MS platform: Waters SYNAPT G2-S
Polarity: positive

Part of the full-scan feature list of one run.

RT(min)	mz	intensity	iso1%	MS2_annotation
13.33	719.524	1.0e3	-
13.33	429.242	7.9e2	-
13.33	789.592	7.9e2	-
13.33	947.706	7.2e2	-
13.33	812.613	6.4e2	-
13.33	760.553	6.3e2	-
13.33	927.686	6.3e2	-
13.33	314.279	6.2e2	-
13.33	951.738	6.1e2	-
13.33	722.554	6.1e2	-
13.33	606.439	6.1e2	-
13.33	591.501	5.9e2	-
13.33	733.574	5.6e2	-
13.36	694.564	2.9e3	-
13.36	337.275	2.7e3	27
13.36	733.533	1.1e3	-
13.36	719.563	1.1e3	-
13.36	618.620	1.0e3	-
13.36	537.489	9.7e2	-
13.36	871.621	8.9e2	-
13.36	965.678	8.3e2	-
13.36	735.529	7.9e2	-
13.36	691.513	6.9e2	-
13.36	687.521	6.9e2	-
13.36	1005.692	6.9e2	-
13.36	633.479	6.7e2	-
13.36	721.530	5.9e2	-
13.36	869.721	5.8e2	-
13.36	737.611	5.7e2	-
13.42	683.510	1.1e3	-
13.42	134.072	9.9e2	-
13.42	636.560	9.5e2	-
13.42	798.628	6.6e2	-
13.45	204.126	1.0e3	-
13.45	757.552	6.0e2	-
13.45	771.616	5.4e2	-
13.48	180.125	1.2e3	-
13.48	579.531	8.9e2	-
13.48	256.265	8.2e2	-
13.48	887.639	7.7e2	-
13.48	968.710	7.3e2	-
13.48	915.692	6.0e2	-
13.52	155.130	2.3e3	-
13.52	939.683	1.9e3	-
13.52	773.592	1.4e3	-
13.52	148.088	1.1e3	-
13.52	206.141	8.9e2	-
13.52	114.103	8.7e2	-
13.52	771.564	8.4e2	-
13.52	164.119	7.7e2	-
13.52	123.092	7.5e2	-
13.52	969.723	7.1e2	-
13.52	899.683	6.9e2	-
13.52	811.555	6.1e2	-
13.52	128.119	6.1e2	-
13.52	918.731	5.9e2	-
13.52	768.634	5.8e2	-
13.52	797.573	5.8e2	-
13.52	533.385	5.6e2	-
13.52	925.675	5.6e2	-
13.52	663.460	5.4e2	-
13.55	111.093	3.7e3	-
13.55	719.549	1.3e3	-
13.55	97.077	8.7e2	-
13.55	703.499	8.1e2	-
13.55	217.121	7.3e2	-
13.55	963.679	7.2e2	-
13.55	829.589	7.1e2	-
13.55	181.145	6.5e2	-
13.55	149.024	6.5e2	-
13.55	833.609	5.6e2	-
13.59	550.630	4.8e3	51
13.59	759.560	1.2e3	-
13.59	940.669	1.0e3	-
13.59	710.593	9.2e2	-
13.59	745.553	7.4e2	-
13.59	218.141	6.4e2	-
13.59	179.094	6.1e2	-
13.59	757.596	5.9e2	-
13.59	839.585	5.5e2	-
13.59	843.583	5.5e2	-
13.59	479.374	5.4e2	-
13.64	153.114	3.9e3	-
13.64	151.099	3.5e3	-
13.64	270.280	2.1e3	19
13.64	192.126	1.9e3	-
13.64	149.083	1.8e3	-
13.64	179.130	1.3e3	-
13.64	190.110	1.2e3	-
13.64	938.663	7.7e2	-
13.64	95.061	7.5e2	-
13.64	776.575	7.0e2	-
13.64	709.569	6.1e2	-
13.64	708.562	6.0e2	-
13.64	552.508	5.8e2	-
13.64	763.538	5.5e2	-
13.68	112.088	3.8e3	-
13.68	110.072	2.9e3	-
13.68	126.103	2.1e3	-
13.68	177.114	1.6e3	-
13.68	137.083	1.4e3	-
13.68	178.110	1.4e3	-
13.68	393.299	8.1e2	-
13.68	188.094	7.7e2	-
13.68	70.066	6.9e2	-
13.68	282.281	6.8e2	-
13.68	743.582	6.5e2	-
13.68	696.652	6.1e2	-
13.68	668.535	5.7e2	-
13.68	245.152	5.6e2	-
13.68	705.501	5.4e2	-
13.71	578.524	2.9e3	-
13.71	136.088	2.3e3	-
13.71	122.072	2.0e3	-
13.71	163.099	1.9e3	-
13.71	150.104	1.8e3	-
13.71	176.094	1.2e3	-
13.71	152.119	1.2e3	-
13.71	167.130	1.0e3	-
13.71	191.130	9.2e2	-
13.71	161.083	9.0e2	-
13.71	219.137	7.7e2	-
13.71	774.597	7.6e2	-
13.71	797.626	7.4e2	-
13.71	139.124	5.9e2	-
13.71	121.077	5.5e2	-
13.74	576.509	2.9e3	-
13.74	339.291	2.5e3	-
13.74	939.668	2.0e3	-
13.74	109.077	1.6e3	-
13.74	666.645	1.5e3	-
13.74	721.580	1.4e3	-
13.74	194.141	1.4e3	-
13.74	715.550	8.5e2	-
13.74	604.539	8.2e2	-
13.74	759.576	8.2e2	-
13.74	724.613	7.3e2	-
13.74	135.068	7.2e2	-
13.74	137.108	6.3e2	-
13.74	275.202	5.3e2	-
13.78	601.521	6.9e3	44
13.78	138.104	2.3e3	-
13.78	549.490	2.1e3	-
13.78	699.519	1.9e3	-
13.78	325.214	1.8e3	-
13.78	165.115	1.7e3	-
13.78	939.698	1.1e3	-
13.78	444.385	9.8e2	-
13.78	111.080	9.8e2	-
13.78	801.577	9.5e2	-
13.78	636.555	8.9e2	60
13.78	719.561	7.1e2	-
13.78	765.644	6.5e2	-
13.78	729.499	6.2e2	-
13.78	682.566	5.9e2	-
13.78	107.061	5.8e2	-
13.78	843.639	5.3e2	-
13.83	124.088	2.7e3	-
13.83	175.099	1.4e3	-
13.83	666.638	9.9e2	-
13.83	189.114	7.5e2	-
13.83	696.569	7.4e2	-
13.83	162.103	7.4e2	-
13.83	885.624	6.8e2	-
13.83	944.728	6.8e2	-
13.83	753.600	6.7e2	-
13.83	971.663	5.9e2	-
13.83	495.370	5.7e2	-
13.87	827.588	1.3e3	-
13.87	139.099	8.9e2	-
13.87	696.577	6.2e2	-
13.87	885.719	6.1e2	-
13.87	646.551	5.9e2	-
13.87	780.635	5.8e2	-
13.87	164.095	5.7e2	-
13.87	684.506	5.7e2	-
13.90	551.504	1.7e3	-
13.90	785.593	1.2e3	-
13.90	467.374	1.1e3	-
13.90	773.549	9.2e2	-
13.90	788.614	8.4e2	-
13.90	202.110	7.7e2	-
13.90	924.708	6.4e2	-
13.90	753.566	6.3e2	-
13.90	231.137	5.8e2	-
13.93	383.332	9.3e3	-
13.93	577.521	6.5e3	-
13.93	633.640	2.5e3	-
13.93	791.552	1.5e3	-
13.93	764.642	1.1e3	-
13.93	550.493	9.4e2	-
13.93	775.558	8.5e2	-
13.93	829.596	8.4e2	-
13.93	942.715	8.0e2	-
13.93	340.294	7.1e2	-
13.93	738.622	6.5e2	-
13.93	693.525	6.4e2	-
13.93	983.681	6.2e2	-
13.93	783.656	6.1e2	-
13.93	836.658	6.1e2	-
13.93	1005.681	5.9e2	-
13.93	961.707	5.7e2	-
13.93	915.657	5.4e2	-
13.93	719.584	5.4e2	-
13.97	369.353	6.6e3	32
13.97	603.534	2.0e3	-
13.97	610.186	1.4e3	-
13.97	645.547	1.1e3	-
13.97	752.599	9.7e2	-
13.97	367.337	9.5e2	-
13.97	491.375	8.7e2	-
13.97	297.219	7.6e2	-
13.97	523.474	7.1e2	-
14.00	939.683	2.5e3	59
14.00	937.663	1.8e3	-
14.00	758.546	1.2e3	-
14.00	901.713	1.1e3	36
14.00	611.187	9.8e2	-
14.00	966.708	9.5e2	-
14.00	680.572	8.8e2	-
14.00	732.523	8.7e2	-
14.00	627.538	8.2e2	-
14.00	769.544	8.2e2	64
14.00	503.375	7.6e2	-
14.00	563.506	7.6e2	-
14.00	531.406	7.2e2	-
14.00	726.536	6.1e2	-
14.00	839.585	6.0e2	-
14.00	573.489	5.5e2	-
14.06	737.550	8.3e2	-
14.06	759.535	7.5e2	-
14.06	899.649	7.2e2	-
14.06	843.613	7.0e2	-
14.06	731.582	6.6e2	-
14.06	633.475	6.3e2	-
14.06	771.575	6.1e2	-
14.06	773.532	6.1e2	-
14.06	341.306	5.7e2	-
14.06	855.671	5.3e2	-
14.09	632.636	4.8e3	-	Cer 42:1;O2, C42H83NO3 [M+H-H2O]+
14.09	801.581	1.2e3	-
14.09	736.611	1.1e3	51
14.09	683.502	1.1e3	-
14.09	703.494	1.0e3	-
14.09	667.529	9.5e2	-
14.09	741.565	8.6e2	-
14.09	590.465	8.3e2	-
14.09	1023.696	8.3e2	-
14.09	441.299	7.2e2	-
14.09	606.440	6.7e2	-
14.09	801.625	6.5e2	-
14.09	871.663	6.5e2	-
14.09	986.717	5.5e2	-
14.09	867.710	5.4e2	-
14.09	589.481	5.4e2	-
14.13	757.539	2.0e3	-
14.13	729.508	1.6e3	47
14.13	733.517	1.6e3	-
14.13	911.641	1.6e3	-
14.13	695.570	1.3e3	-
14.13	722.590	1.2e3	58
14.13	915.670	1.1e3	-
14.13	760.569	1.0e3	63
14.13	839.287	9.9e2	69
14.13	721.550	8.5e2	64
14.13	881.683	7.8e2	-
14.13	791.582	7.8e2	-
14.13	912.659	7.4e2	-
14.13	963.692	6.6e2	-
14.13	953.739	6.1e2	-
14.13	845.642	5.5e2	-
14.16	715.493	4.8e3	39
14.16	384.336	3.1e3	-
14.16	789.568	2.0e3	-
14.16	937.652	1.6e3	-
14.16	787.556	9.3e2	-
14.16	643.521	9.2e2	-
14.16	747.559	8.2e2	-
14.16	981.666	7.5e2	-
14.16	705.543	7.1e2	-
14.16	797.567	6.7e2	-
14.16	995.664	6.6e2	-
14.16	963.675	6.2e2	-
14.16	726.636	5.9e2	-
14.16	660.493	5.3e2	-
14.19	657.488	6.8e3	41
14.19	718.528	4.3e3	-
14.19	785.573	2.5e3	48
14.19	720.581	1.8e3	-
14.19	688.602	1.7e3	-
14.19	731.523	1.6e3	-
14.19	965.697	1.2e3	-
14.19	182.191	1.1e3	-
14.19	914.659	1.1e3	-
14.19	523.401	9.6e2	-
14.19	943.669	9.1e2	-
14.19	743.584	8.5e2	-
14.19	855.600	7.4e2	-
14.19	869.588	7.1e2	-
14.19	818.583	6.9e2	-
14.19	465.359	6.6e2	-
14.19	705.509	6.4e2	-
14.23	803.581	2.2e3	-
14.23	605.435	1.8e3	-
14.23	956.672	1.5e3	-
14.23	759.560	1.3e3	-
14.23	338.343	1.3e3	-
14.23	762.583	1.2e3	-
14.23	691.505	1.2e3	-
14.23	742.511	1.2e3	-
14.23	871.608	1.1e3	-
14.23	811.591	1.1e3	-
14.23	773.567	1.1e3	-
14.23	946.731	8.7e2	-
14.23	849.582	8.6e2	-
14.23	746.606	8.5e2	-
14.23	735.533	8.3e2	-
14.23	761.538	8.1e2	-
14.23	579.528	6.4e2	-
14.23	749.546	6.3e2	-
14.23	755.524	5.9e2	-
14.23	770.604	5.8e2	-
14.28	805.566	1.6e3	-
14.28	801.567	1.5e3	62
14.28	787.594	1.5e3	46
14.28	721.566	1.4e3	-
14.28	983.697	1.2e3	-
14.28	745.543	1.1e3	-
14.28	967.683	9.6e2	-
14.28	930.656	7.2e2	-
14.28	829.566	6.7e2	-
14.32	684.205	7.9e3	62
14.32	815.583	7.3e3	-
14.32	941.689	4.4e3	50
14.32	719.533	3.7e3	34
14.32	672.628	2.1e3	-
14.32	853.597	1.8e3	-
14.32	938.663	1.3e3	-
14.32	708.574	1.2e3	-
14.32	949.689	5.8e2	-
14.32	795.569	5.5e2	-
14.35	717.524	8.3e3	-
14.35	641.514	5.4e3	-
14.35	939.671	3.4e3	-
14.35	827.582	2.4e3	-
14.35	741.509	2.4e3	-
14.35	958.681	1.3e3	-
14.35	733.536	1.2e3	64
14.35	804.587	1.1e3	-
14.39	969.718	1.6e3	-
14.42	701.550	5.9e3	40
14.42	799.608	4.5e3	-
14.42	816.586	4.3e3	-
14.42	945.717	3.8e3	-
14.42	943.704	3.3e3	-
14.42	925.710	2.4e3	-
14.42	967.702	2.4e3	-
14.42	703.561	2.1e3	-
14.49	893.917	2.7e4	-
14.49	893.978	2.4e4	-
14.49	953.445	2.1e4	-
14.49	1021.405	2.0e4	-
14.49	953.376	2.0e4	-
14.49	1021.548	2.0e4	-
14.49	1021.618	2.0e4	-
14.49	893.853	2.0e4	-
14.49	841.450	1.9e4	-
14.49	894.043	1.9e4	-
14.49	894.105	1.8e4	-
14.49	953.311	1.8e4	110
14.49	893.791	1.7e4	-
14.49	1021.475	1.7e4	-
14.49	953.710	1.6e4	-
14.49	1021.332	1.5e4	69
14.49	1099.894	1.5e4	-
14.49	1100.124	1.5e4	-
14.49	1099.972	1.5e4	-
14.49	1099.818	1.4e4	-
14.49	1021.688	1.4e4	-
14.49	1100.283	1.3e4	-
14.49	953.242	1.3e4	157
14.49	1100.206	1.3e4	-
14.49	1100.050	1.2e4	-
14.49	953.775	1.2e4	-
14.49	1021.261	1.1e4	102
14.49	1191.384	1.1e4	108
14.49	1191.551	1.0e4	-
14.49	893.729	9.5e3	-
14.49	953.176	9.4e3	230
14.49	1191.468	9.0e3	115
14.49	1099.744	8.6e3	-
14.49	893.666	8.5e3	158
14.49	894.291	8.1e3	-
14.49	1191.888	7.7e3	-
14.49	1191.302	7.2e3	168
14.49	1100.360	6.6e3	-
14.49	892.979	6.5e3	-
14.49	841.157	6.4e3	-
14.49	840.391	5.8e3	-
14.49	1100.432	5.5e3	-
